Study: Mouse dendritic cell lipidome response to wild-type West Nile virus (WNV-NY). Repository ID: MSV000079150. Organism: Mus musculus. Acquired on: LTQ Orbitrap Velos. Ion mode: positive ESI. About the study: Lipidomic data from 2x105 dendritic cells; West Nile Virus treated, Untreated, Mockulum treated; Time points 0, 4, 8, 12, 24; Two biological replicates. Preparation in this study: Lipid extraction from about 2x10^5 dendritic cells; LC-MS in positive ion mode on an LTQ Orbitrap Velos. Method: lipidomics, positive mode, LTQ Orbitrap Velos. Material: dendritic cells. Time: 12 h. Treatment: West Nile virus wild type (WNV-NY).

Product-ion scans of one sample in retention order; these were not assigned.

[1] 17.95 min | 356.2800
mz,intensity
108.0457,39
110.8767,22
121.0660,51
127.8394,19
128.0399,19
165.0927,62
196.8109,25
227.1300,54
232.7870,19
285.0111,48
286.0127,100
314.2665,23
320.2613,52
349.2289,22

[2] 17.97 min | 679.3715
mz,intensity
302.2602,12
350.3670,21
359.2667,41
366.1568,11
375.2952,19
386.3665,25
397.4015,14
427.2745,13
451.4363,11
454.5165,26
458.7531,23
477.1085,20
546.9781,32
564.3535,13
567.7264,19
575.1766,24
597.3062,33
605.4242,22
606.3145,18
621.4146,38
623.6658,22
635.2422,45
644.4709,12
651.5208,23
661.3755,96
662.4548,100
667.4958,39
673.1141,26

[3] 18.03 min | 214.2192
mz,intensity
115.1400,6
144.1647,4
158.0369,42
171.9744,4
178.1011,14
179.1088,8
182.1256,10
196.1902,100
197.1021,29

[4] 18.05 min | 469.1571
mz,intensity
375.1669,7
383.0834,23
397.3715,16
423.3851,7
439.1461,63
451.3338,46
452.3835,100

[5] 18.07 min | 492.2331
mz,intensity
91.0786,6
110.0405,6
162.1248,5
187.8247,7
195.0377,19
214.1821,5
323.0561,6
338.3773,6
372.9200,6
374.2463,5
391.1125,11
447.1738,100

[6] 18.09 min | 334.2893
mz,intensity
159.0818,40
193.1193,13
223.0545,20
241.0656,23
241.2750,14
289.2567,16
299.2416,17
305.0359,12
316.2666,100
317.2466,49
317.2735,42

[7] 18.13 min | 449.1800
mz,intensity
177.0636,17
178.0046,9
179.0057,6
216.1596,6
223.0245,4
224.0749,4
241.1800,5
243.1868,8
259.0106,5
280.1568,6
335.0747,10
336.1240,13
337.1660,14
361.2373,7
362.1137,15
363.1094,9
391.1559,12
392.1151,50
393.0871,100
417.1821,6
418.1833,28
419.2166,18
431.3104,17
432.3927,7

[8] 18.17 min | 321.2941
mz,intensity
118.8339,43
122.0677,45
123.1184,85
135.8624,57
172.8101,44
209.1676,100
223.0524,66
241.0676,71
264.8586,42
303.2348,83
304.0301,69

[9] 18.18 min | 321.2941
mz,intensity
209.1225,4
233.0924,7
251.2052,6
263.1226,4
265.0328,10
275.2073,5
276.1933,100
277.1742,5
289.3340,7
303.2284,37
304.2220,4

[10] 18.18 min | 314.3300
mz,intensity
142.1605,24
143.1639,17
172.1715,22
173.1750,18
314.3282,100

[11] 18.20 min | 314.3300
mz,intensity
142.1016,100
143.0563,59
172.1297,71
173.0822,55
202.1895,6
242.1817,13
296.2495,29
297.1801,24

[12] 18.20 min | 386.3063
mz,intensity
233.0372,5
293.0757,9
311.0861,100

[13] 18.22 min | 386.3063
mz,intensity
129.0544,7
195.2493,7
199.1262,13
213.1361,7
226.2600,5
239.1304,5
240.1642,22
241.2738,10
253.1774,7
271.2912,8
273.2502,6
275.1133,6
281.1833,5
303.0172,10
313.2870,15
314.2543,32
323.3235,7
327.2773,9
329.1647,6
331.0700,78
340.4062,16
341.3342,26
354.2913,11
358.2830,6
364.7599,16
368.3033,96
369.2456,100
370.1979,7

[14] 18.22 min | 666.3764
mz,intensity
184.0742,6
215.1465,6
223.0545,17
271.2079,9
279.1173,18
335.1806,5
433.1592,26
453.1297,19
509.1899,53
565.2474,8
621.3166,100

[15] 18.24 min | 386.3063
mz,intensity
186.1666,9
214.1870,18
221.2151,6
238.2776,8
240.2262,8
256.1977,7
259.2666,10
264.1120,6
286.2855,7
297.2715,6
298.2606,16
313.1873,8
314.2349,39
323.3954,8
324.3455,7
331.2178,88
334.1628,19
340.3460,11
341.3164,50
342.3561,6
344.2320,8
350.2072,18
351.2205,15
354.2860,21
358.3461,6
367.4261,9
368.2806,100
369.2704,85

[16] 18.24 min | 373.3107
mz,intensity
187.0991,4
214.2031,4
246.0421,4
275.0494,7
314.1817,14
317.0968,100
327.2712,8
329.2126,4
331.1128,13
332.1934,19
345.2247,7
357.0753,4

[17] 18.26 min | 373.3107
mz,intensity
228.2005,4
254.0216,7
260.2938,6
286.1901,5
287.1603,8
289.2675,7
309.2697,7
317.0876,100
318.0639,8
327.3199,10
331.1425,9
345.3390,12
355.2913,49
357.1721,20

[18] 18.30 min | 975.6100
mz,intensity
263.0293,6
264.0574,5
319.0643,9
320.1069,10
375.1436,47
376.1345,49
377.1466,20
431.1949,33
432.2155,48
433.2380,23
487.2838,64
488.3100,100
489.2793,59

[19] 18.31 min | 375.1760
mz,intensity
263.0499,42
319.1131,100
375.1763,71

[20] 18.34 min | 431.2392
mz,intensity
263.0497,57
319.1127,100
375.1759,52

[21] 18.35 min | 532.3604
mz,intensity
375.1761,93
431.2391,100
487.3024,43
532.3613,9

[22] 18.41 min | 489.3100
mz,intensity
376.1714,6
377.1374,12
432.2544,30
433.2195,100

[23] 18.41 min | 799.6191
mz,intensity
277.3158,5
306.3688,6
312.3080,15
313.2896,100
314.0470,13
431.3564,6
432.2885,7
441.4397,9
487.2652,7
488.4243,13
525.4003,5
632.5701,8
725.6489,4
782.8309,10

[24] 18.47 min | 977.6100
mz,intensity
262.9821,4
264.0054,6
264.9909,6
319.1379,5
320.0878,15
321.1681,8
322.1221,6
375.1318,33
376.1546,59
377.1354,54
378.1483,35
431.2175,25
432.1996,47
433.1944,43
434.2142,30
435.2374,9
487.2469,26
488.2654,83
489.2838,100
490.2595,89
491.3037,30
921.4227,17

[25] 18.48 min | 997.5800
mz,intensity
509.2876,61
510.3021,100
511.2976,59

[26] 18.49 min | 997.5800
mz,intensity
509.3283,59
510.3115,100
511.2854,63

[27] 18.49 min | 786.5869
mz,intensity
184.0751,16
227.2029,15
247.2428,8
265.2548,14
282.2824,100
375.1760,75
431.2403,39
487.3006,8

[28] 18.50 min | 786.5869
mz,intensity
247.1834,5
265.2943,5
282.2330,100
282.9427,4
300.2111,49
487.2832,11
768.5328,6
769.5146,5

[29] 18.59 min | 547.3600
mz,intensity
487.3049,100
488.3132,41
529.5497,4
530.4030,8

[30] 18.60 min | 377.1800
mz,intensity
264.0529,8
265.0551,11
320.1162,23
321.1185,62
377.1822,100

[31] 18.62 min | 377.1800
mz,intensity
319.1459,21
320.1142,100
321.1074,36

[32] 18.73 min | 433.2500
mz,intensity
279.1753,6
321.0601,11
376.2409,26
377.1841,100

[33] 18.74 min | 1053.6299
mz,intensity
352.2094,24
433.1165,19
509.3798,100
567.4840,44
617.6215,35
637.5801,7
665.2443,23
683.3444,75
687.6451,18
841.4436,27
847.4603,26
926.5172,8
993.5422,12
995.3590,55
997.4382,32
998.4518,12
1018.6774,18
1035.6218,35
1036.7327,12

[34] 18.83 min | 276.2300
mz,intensity
97.0659,7
105.0710,61
114.0926,25
117.0711,7
119.0867,4
125.1338,5
157.1030,8
159.1186,9
161.1342,9
171.1186,25
173.1343,14
175.1140,10
175.1499,100
185.1343,5
192.1403,10
199.1501,4
241.1977,77
259.2083,75

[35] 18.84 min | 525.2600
mz,intensity
375.1584,1
469.1267,1
510.2269,1
525.2572,100

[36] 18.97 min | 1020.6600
mz,intensity
354.4145,9
512.4913,22
531.5054,17
532.3896,39
533.2498,65
534.3546,15
549.2555,20
604.4412,9
668.6846,10
729.3527,16
736.3816,20
799.5551,6
804.4479,12
857.1453,6
949.6213,8
964.8988,6
985.8831,6
1000.6256,7
1002.8867,8
1020.6527,100

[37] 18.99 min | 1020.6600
mz,intensity
262.9316,26
510.4473,52
512.4004,29
531.5110,43
532.2719,100
533.4183,71
534.7246,80
743.2180,17
759.3102,38
833.6823,36
947.4050,53
964.3870,35
965.1735,76
965.7787,32
976.9261,16
990.3105,18
1002.9459,18
1006.7318,38

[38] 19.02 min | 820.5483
mz,intensity
263.2391,7
280.2670,12
319.1118,5
375.1757,100
431.2387,61
487.3016,13

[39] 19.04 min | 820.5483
mz,intensity
245.1631,8
263.2183,11
280.1904,41
316.2343,11
333.3557,5
334.1906,100
375.1243,16
431.2267,34
487.2326,97

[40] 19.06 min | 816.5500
mz,intensity
184.1524,17
195.0806,14
329.2831,15
330.3000,20
448.9660,12
481.3235,13
487.5244,12
488.3683,18
499.1075,16
571.7867,15
631.5796,38
636.4464,18
639.4783,10
675.5048,12
723.0927,32
743.4449,41
749.6958,35
753.6193,14
756.3485,12
757.6990,24
761.3745,11
771.4209,11
772.6949,20
773.4391,16
798.3910,100
799.5903,47
800.2477,12
808.8102,42

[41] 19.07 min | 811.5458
mz,intensity
184.0749,11
319.1111,8
375.1755,100
431.2386,55
487.3031,13

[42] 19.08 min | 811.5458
mz,intensity
290.2282,10
325.1702,38
375.2050,13
431.2155,28
487.2662,100

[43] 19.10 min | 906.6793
mz,intensity
233.1312,11
291.1736,16
349.1948,10
407.3260,9
465.2364,8
523.4628,5
581.4713,7
639.4663,4
889.6404,100

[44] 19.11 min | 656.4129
mz,intensity
107.0867,7
125.0974,5
135.0818,10
153.0927,9
170.1194,10
319.1128,22
375.1761,100
431.2388,18
435.1756,4
509.2501,5

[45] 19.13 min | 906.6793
mz,intensity
233.0559,11
291.1403,11
349.2571,9
407.1975,12
465.2900,7
523.3522,7
581.5070,7
639.5412,4
889.5780,100

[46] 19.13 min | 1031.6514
mz,intensity
157.8352,4
202.8477,5
203.7807,5
289.9225,5
528.4348,5
533.0720,6
558.4805,4
604.3188,5
728.4283,4
909.7504,6
919.3878,21
975.4532,100
1018.5538,5

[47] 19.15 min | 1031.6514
mz,intensity
529.2103,5
919.4966,6
975.4240,100
976.5198,34
1013.6282,10
1014.7263,5

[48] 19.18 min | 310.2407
mz,intensity
138.1534,5
156.1875,9
172.1886,6
181.1182,39
237.0841,100
256.2464,8
278.2454,4
292.2917,30
293.3423,54

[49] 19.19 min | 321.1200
mz,intensity
263.0506,4
264.0530,35
265.0552,88
321.1187,100

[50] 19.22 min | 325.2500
mz,intensity
114.0958,15
166.1902,5
182.1954,4
217.1917,7
235.1837,15
253.2238,88
271.2026,7
277.2774,4
289.2385,25
290.2142,100
294.2490,33
307.2665,40

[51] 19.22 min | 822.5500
mz,intensity
263.2391,8
280.2668,17
319.1119,7
375.1757,100
376.1789,18
377.1817,7
431.2390,56
432.2425,13
433.2451,5
487.3015,11
